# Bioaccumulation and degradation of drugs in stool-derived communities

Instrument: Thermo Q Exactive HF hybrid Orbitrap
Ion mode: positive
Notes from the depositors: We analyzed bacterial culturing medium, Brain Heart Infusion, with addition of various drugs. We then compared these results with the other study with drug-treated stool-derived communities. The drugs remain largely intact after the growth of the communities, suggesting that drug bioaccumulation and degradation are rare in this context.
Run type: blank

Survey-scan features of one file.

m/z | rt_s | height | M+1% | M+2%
151.1118 | 211 | 3.4e4 | - | -
108.0811 | 211 | 3.1e4 | - | -
129.0742 | 212 | 4.4e4 | - | -
124.0588 | 212 | 3.9e4 | - | -
160.0970 | 212 | 3.9e4 | - | -
197.0922 | 212 | 3.1e4 | - | -
198.1767 | 212 | 1.7e5 | - | -
145.1224 | 212 | 5.4e4 | - | -
184.0031 | 212 | 4.4e4 | - | -
310.2224 | 212 | 4.1e4 | - | -
392.8836 | 212 | 3.7e4 | - | -
142.9913 | 213 | 4.1e4 | - | -
191.0816 | 213 | 3.4e4 | - | -
212.1483 | 213 | 3.3e4 | - | -
250.9728 | 213 | 3.3e4 | - | -
88.1125 | 213 | 6.5e5 | - | -
304.8924 | 213 | 1.3e5 | - | -
132.1104 | 213 | 4.1e4 | - | -
140.9618 | 214 | 4.4e4 | - | -
132.0921 | 214 | 3.5e4 | - | -
184.1332 | 214 | 3.3e4 | - | -
132.0963 | 214 | 1.1e5 | - | -
276.8967 | 214 | 6.7e4 | - | -
214.1128 | 214 | 6.2e4 | - | -
130.9665 | 214 | 5.2e4 | - | -
140.0707 | 214 | 3.9e4 | - | -
144.0810 | 214 | 3.5e4 | - | -
196.1186 | 215 | 8.5e4 | - | -
152.1281 | 215 | 5.4e4 | - | -
179.1277 | 215 | 4.7e4 | - | -
433.3316 | 215 | 4.3e4 | - | -
153.0911 | 215 | 3.6e4 | - | -
326.2537 | 215 | 3.4e4 | - | -
242.2844 | 215 | 3.3e4 | - | -
344.9306 | 215 | 2.8e4 | - | -
303.8837 | 215 | 7.8e4 | - | -
218.1106 | 215 | 5.4e4 | - | -
196.1552 | 215 | 5.2e4 | - | -
182.9897 | 215 | 5.1e4 | - | -
309.2271 | 215 | 5.0e4 | - | -
74.0242 | 215 | 4.5e4 | - | -
221.1535 | 215 | 4.3e4 | - | -
341.9238 | 215 | 3.4e4 | - | -
167.1009 | 215 | 4.4e4 | - | -
241.0020 | 215 | 4.4e4 | - | -
142.9591 | 215 | 3.6e4 | - | -
214.1499 | 216 | 1.0e5 | - | -
137.0710 | 216 | 7.3e4 | - | -
105.0743 | 216 | 3.9e4 | - | -
227.2198 | 216 | 3.3e4 | - | -
110.0716 | 216 | 4.9e4 | - | -
186.1124 | 216 | 3.2e4 | - | -
254.2232 | 216 | 3.0e4 | - | -
132.0965 | 217 | 1.1e5 | - | -
207.1592 | 217 | 4.8e4 | - | -
301.1412 | 217 | 4.3e4 | - | -
126.0915 | 217 | 4.2e4 | - | -
69.0453 | 217 | 3.2e4 | - | -
158.9490 | 217 | 3.0e4 | - | -
123.1000 | 217 | 3.4e4 | - | -
202.1439 | 217 | 3.2e4 | - | -
192.1019 | 218 | 4.9e4 | - | -
169.1224 | 218 | 4.0e4 | - | -
330.9160 | 218 | 7.4e4 | - | -
559.5172 | 218 | 7.4e4 | - | -
196.2223 | 218 | 6.1e4 | - | -
120.0907 | 218 | 4.4e4 | - | -
163.0945 | 218 | 4.3e4 | - | -
148.1122 | 218 | 4.1e4 | - | -
212.1647 | 218 | 3.7e4 | - | -
254.0088 | 218 | 3.6e4 | - | -
236.1128 | 218 | 3.4e4 | - | -
146.1176 | 218 | 2.9e4 | - | -
537.5356 | 218 | 5.0e5 | 40 | 8
680.4805 | 218 | 3.4e5 | 52 | 14
663.4540 | 218 | 1.8e5 | 45 | -
77.0395 | 218 | 1.8e5 | - | -
210.1701 | 218 | 4.4e4 | - | -
567.5731 | 218 | 4.3e4 | - | -
293.1959 | 218 | 4.3e4 | - | -
170.0273 | 218 | 4.3e4 | - | -
169.0859 | 218 | 4.1e4 | - | -
199.1442 | 218 | 3.6e4 | - | -
213.1134 | 218 | 3.5e4 | - | -
190.9792 | 219 | 4.9e4 | - | -
198.1333 | 219 | 4.8e4 | - | -
588.5511 | 219 | 4.3e4 | - | -
148.0393 | 219 | 4.0e4 | - | -
153.0911 | 219 | 3.7e4 | - | -
154.0864 | 219 | 3.6e4 | - | -
211.9406 | 219 | 3.5e4 | - | -
249.1346 | 219 | 3.4e4 | - | -
142.9913 | 219 | 3.1e4 | - | -
88.1125 | 219 | 7.4e5 | - | -
138.0550 | 219 | 4.8e4 | - | -
111.0807 | 219 | 3.9e4 | - | -
254.9491 | 219 | 3.5e4 | - | -
131.9744 | 219 | 3.3e4 | - | -
176.0659 | 219 | 3.3e4 | - | -
163.1413 | 220 | 5.4e4 | - | -
108.0811 | 220 | 4.4e4 | - | -
708.5110 | 220 | 4.2e4 | - | -
310.2221 | 220 | 4.1e4 | - | -
191.0815 | 220 | 3.0e4 | - | -
270.2790 | 220 | 2.8e4 | - | -
197.1675 | 220 | 6.6e4 | - | -
131.0898 | 220 | 4.6e4 | - | -
249.1849 | 220 | 4.1e4 | - | -
90.0634 | 220 | 2.9e4 | - | -
196.2191 | 220 | 7.7e4 | - | -
159.1574 | 220 | 4.1e4 | - | -
115.1232 | 220 | 2.5e4 | - | -
196.9418 | 221 | 3.4e4 | - | -
197.1674 | 221 | 6.0e4 | - | -
82.0656 | 221 | 4.1e4 | - | -
195.0875 | 221 | 3.8e4 | - | -
132.1077 | 222 | 8.8e4 | - | -
432.2379 | 222 | 4.7e4 | - | -
185.9889 | 222 | 3.0e4 | - | -
217.1546 | 222 | 2.7e4 | - | -
648.4625 | 222 | 4.9e4 | - | -
84.0812 | 223 | 6.4e5 | - | -
196.1835 | 223 | 5.8e4 | - | -
356.2797 | 223 | 5.5e4 | - | -
326.2535 | 223 | 4.9e4 | - | -
191.1278 | 223 | 4.3e4 | - | -
535.8383 | 223 | 4.0e4 | - | -
392.2877 | 223 | 3.5e4 | - | -
232.0268 | 223 | 3.5e4 | - | -
312.9435 | 223 | 2.8e4 | - | -
208.1276 | 223 | 2.7e4 | - | -
254.0087 | 223 | 2.7e4 | - | -
175.0867 | 223 | 2.4e4 | - | -
249.1694 | 223 | 2.2e4 | - | -
116.1436 | 223 | 2.1e5 | - | -
139.0503 | 223 | 5.4e4 | - | -
311.1854 | 223 | 2.9e4 | - | -
124.0871 | 223 | 9.4e5 | - | -
211.0617 | 223 | 3.8e4 | - | -
152.1281 | 224 | 6.2e4 | - | -
327.0783 | 224 | 3.8e4 | - | -
336.3111 | 224 | 3.6e4 | - | -
462.1469 | 224 | 3.5e4 | - | -
104.0709 | 224 | 7.3e5 | - | -
242.2844 | 224 | 4.1e4 | - | -
224.9883 | 224 | 3.8e4 | - | -
228.1052 | 224 | 3.2e4 | - | -
132.1308 | 225 | 6.0e4 | - | -
80.1314 | 225 | 3.2e4 | - | -
124.0870 | 225 | 9.7e5 | - | -
181.1223 | 225 | 3.5e4 | - | -
105.0743 | 225 | 3.3e4 | - | -
166.0974 | 226 | 4.4e5 | - | -
221.1535 | 226 | 3.8e4 | - | -
